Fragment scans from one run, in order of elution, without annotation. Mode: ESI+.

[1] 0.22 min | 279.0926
[80.948,1000]
[279.093,530]
[149.023,364]
[90.977,157]
[219.057,118]
[164.930,110]
[200.919,51]
[195.003,40]
[228.914,38]
[237.910,35]
[57.070,31]
[102.870,31]

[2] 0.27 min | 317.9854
[260.027,1000]
[198.974,792]
[167.980,431]
[164.930,85]
[185.990,61]
[261.030,50]
[124.937,46]
[106.024,37]
[216.985,36]

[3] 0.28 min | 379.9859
[260.027,1000]
[198.974,770]
[195.003,507]
[167.980,417]
[238.045,354]
[176.992,105]
[164.930,73]
[261.030,56]
[185.990,53]
[239.048,47]
[124.938,45]
[106.024,42]
[196.006,37]

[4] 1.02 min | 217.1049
[194.943,1000]
[217.105,588]
[105.033,267]
[197.013,137]
[176.972,123]
[193.948,93]
[176.932,72]
[212.955,65]
[155.070,63]
[128.951,62]
[194.982,38]
[173.081,34]
[146.961,33]
[199.996,31]

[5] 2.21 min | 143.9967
[79.018,1000]
[88.023,478]
[84.960,304]
[70.013,157]
[122.019,144]
[56.965,110]
[121.966,69]
[102.970,66]
[120.024,42]

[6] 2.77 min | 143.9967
[79.018,1000]
[88.023,459]
[70.013,173]
[84.960,115]
[56.965,108]
[122.019,75]
[121.966,75]
[81.014,31]

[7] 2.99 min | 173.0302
[150.014,1000]
[122.019,586]
[132.004,197]
[149.940,175]
[99.003,108]
[131.930,77]
[148.977,56]
[90.903,44]
[130.967,41]
[88.039,30]

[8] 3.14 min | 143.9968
[79.018,1000]
[88.023,426]
[70.013,174]
[56.965,100]
[121.966,75]
[84.960,56]
[122.019,44]

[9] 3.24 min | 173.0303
[150.014,1000]
[122.019,522]
[132.004,190]
[149.940,158]
[99.003,95]
[148.977,63]
[90.903,62]
[131.930,51]

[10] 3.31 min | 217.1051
[217.105,1000]
[105.034,500]
[176.972,403]
[80.948,186]
[134.886,182]
[194.983,181]
[197.012,172]
[128.951,170]
[152.897,138]
[171.986,83]
[152.974,81]
[134.012,72]
[153.976,70]
[116.002,66]

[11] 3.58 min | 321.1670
[321.167,1000]
[80.948,74]
[296.166,43]
[308.191,42]
[90.082,36]
[82.945,35]
[176.203,35]

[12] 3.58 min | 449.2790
[308.259,1000]
[80.948,120]
[309.261,113]
[62.061,67]
[309.204,62]
[350.961,56]
[134.896,53]

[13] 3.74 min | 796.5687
[376.260,1000]
[421.317,239]
[377.263,148]
[422.320,36]

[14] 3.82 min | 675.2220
[308.944,1000]
[364.971,867]
[252.918,748]
[290.934,681]
[172.952,414]
[270.929,378]
[346.961,372]
[583.176,366]
[59.050,263]
[447.181,230]
[154.941,229]
[228.980,190]
[521.221,188]
[210.968,111]

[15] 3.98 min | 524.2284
[435.182,1000]
[478.225,567]
[210.968,288]
[172.953,274]
[228.978,228]
[154.942,190]
[436.186,185]
[197.983,155]
[453.195,134]
[190.963,92]
[417.173,92]
[479.229,92]
[422.197,69]
[379.155,46]

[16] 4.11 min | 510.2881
[167.980,1000]
[124.938,678]
[325.274,391]
[185.990,378]
[449.204,218]
[142.948,159]
[467.214,90]
[450.207,70]
[326.277,68]
[234.997,31]

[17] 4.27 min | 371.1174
[371.118,1000]
[147.081,120]
[80.948,37]
[129.055,34]
[133.075,29]
[139.856,27]
[64.978,25]
[211.144,25]

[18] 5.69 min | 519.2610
[309.278,1000]
[519.261,795]
[363.171,115]
[307.108,60]
[80.948,59]

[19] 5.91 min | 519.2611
[519.262,1000]
[363.173,281]
[307.108,110]
[251.045,103]
[80.948,99]
[419.233,80]
[255.199,73]
[82.945,65]
[70.040,51]

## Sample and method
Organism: Leptospira
MS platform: Q Exactive
Preparation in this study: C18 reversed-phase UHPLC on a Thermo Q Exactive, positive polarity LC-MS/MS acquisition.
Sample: medium: EMJH medium; method: C18 RP-UHPLC Q Exactive positive mode
Tags: Metabolomics, Leptospira
